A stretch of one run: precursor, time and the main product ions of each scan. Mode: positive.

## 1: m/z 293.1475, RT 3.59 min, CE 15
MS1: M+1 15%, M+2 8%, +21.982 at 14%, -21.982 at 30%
Mz: [107.051,109.075,111.984,118.068,119.082,123.116,124.021,127.055,135.992,137.059,138.965,138.990,146.060,148.989,151.924,153.068,154.984,161.976,167.916,171.936,173.009,177.022,180.891,184.019,186.026,191.000,203.040,208.081,210.921,211.113,213.872,223.109,231.171,255.085,258.132,282.085]
relInt: [71,47,25,58,35,60,32,30,44,32,27,21,33,25,27,67,100,28,25,71,22,65,29,63,52,28,37,39,31,71,24,27,27,24,98,25]

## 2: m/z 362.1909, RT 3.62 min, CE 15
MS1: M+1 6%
Mz: [119.086,120.973,124.077,126.056,141.019,144.098,147.984,148.988,149.919,168.926,178.007,178.074,185.133,187.059,189.104,217.961,221.087,229.029,234.082,237.117,251.182,253.130,253.177,260.048,271.043,271.097,274.764,279.010,293.188,297.979,303.786,319.089,323.133,337.195,356.212,362.192]
relInt: [10,15,12,9,15,11,7,10,16,12,7,6,9,7,8,8,7,9,8,8,8,13,13,7,16,9,9,8,16,8,7,8,20,7,12,100]

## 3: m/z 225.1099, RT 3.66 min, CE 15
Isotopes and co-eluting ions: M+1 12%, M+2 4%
Mz: [114.841,115.005,115.053,123.012,123.045,130.066,133.080,134.100,137.963,144.056,150.915,153.911,163.041,164.992,167.919,168.873,170.061,173.908,181.077,190.936,195.093,207.015,209.091]
relInt: [24,44,63,32,44,79,51,52,24,100,33,25,44,28,52,41,60,24,54,29,65,32,71]

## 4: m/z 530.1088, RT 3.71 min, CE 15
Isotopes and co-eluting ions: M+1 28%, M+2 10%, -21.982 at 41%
Mz: [354.078,355.078,530.109]
relInt: [100,19,40]

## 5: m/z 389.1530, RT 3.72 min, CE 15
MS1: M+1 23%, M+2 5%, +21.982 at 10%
Mz: [100.074,127.930,133.984,135.082,149.025,149.095,149.135,155.084,157.035,159.080,167.919,203.998,205.869,206.823,222.069,225.045,229.079,237.130,248.970,250.839,251.823,254.950,256.046,260.900,261.023,264.842,264.952,286.791,286.884,303.788,311.111,311.269,331.121,356.442,361.029,367.847]
relInt: [34,48,30,36,28,42,41,43,51,32,33,43,43,61,46,48,33,42,51,38,30,29,36,36,100,33,29,70,46,39,30,32,58,32,32,39]

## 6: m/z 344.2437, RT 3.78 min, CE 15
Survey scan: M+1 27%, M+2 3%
Mz: [107.086,120.973,121.944,122.030,122.067,129.067,129.078,135.994,139.022,141.019,144.103,146.062,147.049,147.120,153.040,157.069,165.127,168.917,169.099,178.033,178.050,183.078,200.863,202.018,209.112,212.038,229.003,243.958,267.160,278.071,278.114,280.154,285.051,288.857,289.831,344.242]
relInt: [10,9,10,10,10,14,10,9,10,27,23,12,10,14,13,10,18,18,9,10,10,10,14,9,24,26,11,25,9,9,10,9,12,13,9,100]

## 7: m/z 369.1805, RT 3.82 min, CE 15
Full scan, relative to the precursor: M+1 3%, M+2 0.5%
Mz: [107.085,111.958,119.087,119.848,123.013,143.078,144.998,153.905,156.042,157.911,183.092,183.881,187.044,208.764,209.085,214.051,230.142,234.116,239.242,242.141,243.850,246.143,249.301,251.092,268.005,270.109,274.116,279.318,280.853,288.090,291.845,293.836,323.081,333.987,340.262,369.177]
relInt: [30,39,52,74,54,40,32,32,46,32,43,31,50,36,31,38,39,32,45,75,32,48,36,90,36,55,64,46,34,44,41,39,34,75,45,100]

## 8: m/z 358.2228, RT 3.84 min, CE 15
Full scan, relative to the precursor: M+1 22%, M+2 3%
Mz: [105.070,109.982,119.084,127.087,133.103,135.106,140.914,150.038,154.008,161.057,164.983,178.034,178.965,183.096,183.969,193.085,193.104,195.045,201.875,206.007,206.819,206.875,226.963,230.895,235.095,244.145,264.048,278.116,283.324,293.103,297.873,303.129,309.221,313.986,318.946,319.856]
relInt: [45,32,70,43,100,40,74,38,60,47,53,53,42,62,51,53,55,36,40,38,32,36,32,36,32,49,36,55,32,36,36,55,36,64,32,45]

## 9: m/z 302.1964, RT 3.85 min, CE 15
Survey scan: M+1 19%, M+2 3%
Mz: [100.022,106.067,115.058,117.069,127.056,134.057,138.000,144.103,144.869,159.049,164.933,166.034,167.070,167.075,172.861,185.111,186.909,192.869,197.025,201.142,204.169,207.187,209.872,210.054,212.107,214.979,218.096,223.049,228.089,230.050,238.111,243.051,243.113,258.112,265.078,302.200]
relInt: [32,59,57,46,39,34,77,79,41,55,66,61,63,100,36,34,45,34,50,36,36,77,84,55,52,59,32,38,41,45,80,43,34,34,41,73]

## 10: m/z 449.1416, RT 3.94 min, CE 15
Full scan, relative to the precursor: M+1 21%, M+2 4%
Mz: [123.044,147.042,147.048,153.019,171.040,241.839,273.076,273.111,274.077,274.113,274.144,275.083,275.096,275.118,299.785,311.708,314.683,358.834,399.367,403.346,410.759,414.829,445.123,449.142]
relInt: [4,7,10,40,5,5,52,100,9,27,10,4,4,4,5,6,5,5,7,4,5,5,6,50]

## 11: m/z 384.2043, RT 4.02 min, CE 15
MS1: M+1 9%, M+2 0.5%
Mz: [130.862,131.086,143.086,144.080,145.106,150.913,151.112,153.093,159.104,161.070,163.111,164.102,188.941,189.107,191.146,193.034,193.056,195.031,200.997,208.105,215.127,247.953,263.905,290.095,309.234,313.213,323.781,339.046,341.069,342.777,347.892,360.310,367.374,370.167,379.776,384.205]
relInt: [10,6,4,5,5,4,4,6,4,5,4,12,4,4,10,5,5,4,8,8,5,7,5,4,6,5,4,4,5,4,4,6,4,4,7,100]

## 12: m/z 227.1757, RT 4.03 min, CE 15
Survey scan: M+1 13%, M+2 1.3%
Mz: [118.060,132.025,132.063,132.904,136.041,142.017,149.085,149.905,149.910,150.914,156.174,184.025,184.070,189.930,197.104,200.064,212.073]
relInt: [29,39,29,76,33,29,57,49,100,84,47,41,47,45,41,31,66]

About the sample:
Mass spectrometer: Waters SYNAPT G2-S
